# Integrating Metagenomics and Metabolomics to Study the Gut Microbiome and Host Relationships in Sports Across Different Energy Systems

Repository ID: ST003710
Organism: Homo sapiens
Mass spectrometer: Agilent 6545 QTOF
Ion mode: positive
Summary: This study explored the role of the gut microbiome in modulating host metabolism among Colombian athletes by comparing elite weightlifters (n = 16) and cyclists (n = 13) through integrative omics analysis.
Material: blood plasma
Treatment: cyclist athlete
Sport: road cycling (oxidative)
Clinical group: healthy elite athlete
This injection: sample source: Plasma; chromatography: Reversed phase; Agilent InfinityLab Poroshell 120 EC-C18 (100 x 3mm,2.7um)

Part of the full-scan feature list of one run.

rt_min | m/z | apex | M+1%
16.91 | 407.389 | 8.5e3 | -
16.91 | 281.248 | 6.3e3 | -
16.91 | 738.573 | 4.4e3 | 46
16.91 | 896.453 | 4.3e3 | -
16.91 | 758.222 | 4.1e3 | -
16.91 | 465.393 | 3.6e3 | -
16.91 | 803.539 | 3.2e3 | -
16.91 | 815.695 | 2.9e3 | -
16.91 | 898.463 | 2.9e3 | -
16.91 | 773.655 | 2.8e3 | -
16.91 | 800.614 | 2.7e3 | -
16.91 | 233.154 | 2.3e3 | -
16.91 | 111.117 | 2.1e3 | -
16.91 | 283.264 | 2.0e3 | -
16.91 | 429.088 | 2.0e3 | -
16.91 | 299.259 | 1.9e3 | -
16.91 | 129.018 | 1.7e3 | -
16.91 | 930.489 | 1.6e3 | -
16.93 | 948.468 | 4.7e3 | 64
16.93 | 701.411 | 4.3e3 | 49
16.93 | 551.464 | 3.3e3 | -
16.93 | 600.469 | 2.2e3 | -
16.93 | 924.482 | 1.9e3 | -
16.93 | 927.667 | 1.9e3 | -
16.93 | 533.457 | 1.5e3 | -
16.94 | 686.441 | 5.5e3 | 43
16.94 | 764.594 | 4.9e3 | -
16.94 | 907.495 | 4.2e3 | -
16.94 | 671.469 | 3.2e3 | 69
16.94 | 910.519 | 3.0e3 | -
16.94 | 401.341 | 2.2e3 | -
16.94 | 998.291 | 2.2e3 | -
16.94 | 695.506 | 2.1e3 | -
16.94 | 102.091 | 2.0e3 | -
16.94 | 974.481 | 2.0e3 | -
16.94 | 716.521 | 1.9e3 | -
16.94 | 775.547 | 1.9e3 | -
16.96 | 133.086 | 3.5e3 | -
16.96 | 507.429 | 3.4e3 | -
16.96 | 950.479 | 3.2e3 | -
16.96 | 434.362 | 3.0e3 | -
16.96 | 588.520 | 2.4e3 | -
16.96 | 589.444 | 2.3e3 | -
16.96 | 900.802 | 2.3e3 | -
16.96 | 803.545 | 2.2e3 | -
16.96 | 878.480 | 1.9e3 | -
16.96 | 890.498 | 1.9e3 | -
16.96 | 823.600 | 1.8e3 | -
16.97 | 726.572 | 8.1e3 | -
16.97 | 608.394 | 3.0e3 | -
16.97 | 753.589 | 2.2e3 | -
16.97 | 874.787 | 2.1e3 | -
16.97 | 587.447 | 2.1e3 | -
16.97 | 840.637 | 1.7e3 | -
16.97 | 736.573 | 1.7e3 | -
16.99 | 858.497 | 7.7e3 | -
16.99 | 436.400 | 7.3e3 | -
16.99 | 569.421 | 6.4e3 | -
16.99 | 463.400 | 6.4e3 | -
16.99 | 584.475 | 5.1e3 | -
16.99 | 403.358 | 3.9e3 | -
16.99 | 575.500 | 3.3e3 | -
16.99 | 441.357 | 3.2e3 | -
16.99 | 886.525 | 3.1e3 | 71
16.99 | 751.572 | 2.8e3 | -
16.99 | 631.437 | 2.8e3 | -
16.99 | 312.327 | 2.6e3 | -
16.99 | 694.497 | 2.5e3 | -
16.99 | 922.470 | 2.2e3 | -
16.99 | 549.451 | 2.0e3 | -
16.99 | 854.625 | 2.0e3 | -
16.99 | 1046.792 | 1.9e3 | -
16.99 | 722.590 | 1.4e3 | -
17.01 | 284.332 | 6.1e3 | -
17.01 | 98.984 | 5.9e3 | -
17.01 | 718.534 | 3.9e3 | -
17.01 | 688.503 | 3.5e3 | -
17.01 | 89.060 | 3.3e3 | -
17.01 | 163.112 | 3.3e3 | -
17.01 | 121.063 | 2.8e3 | -
17.01 | 458.349 | 2.4e3 | -
17.01 | 913.326 | 2.3e3 | -
17.01 | 740.640 | 1.7e3 | -
17.02 | 431.353 | 8.4e3 | 29
17.02 | 860.505 | 6.1e3 | -
17.02 | 628.502 | 4.8e3 | -
17.02 | 840.486 | 4.7e3 | -
17.02 | 541.367 | 3.5e3 | -
17.02 | 748.575 | 2.5e3 | -
17.02 | 694.547 | 2.3e3 | -
17.02 | 710.520 | 2.1e3 | -
17.02 | 135.045 | 2.0e3 | -
17.02 | 898.610 | 2.0e3 | -
17.02 | 913.660 | 1.7e3 | -
17.02 | 778.693 | 1.4e3 | -
17.04 | 107.049 | 5.1e3 | -
17.04 | 992.752 | 4.0e3 | 80
17.04 | 429.374 | 3.8e3 | -
17.04 | 884.609 | 3.6e3 | -
17.04 | 121.064 | 3.6e3 | -
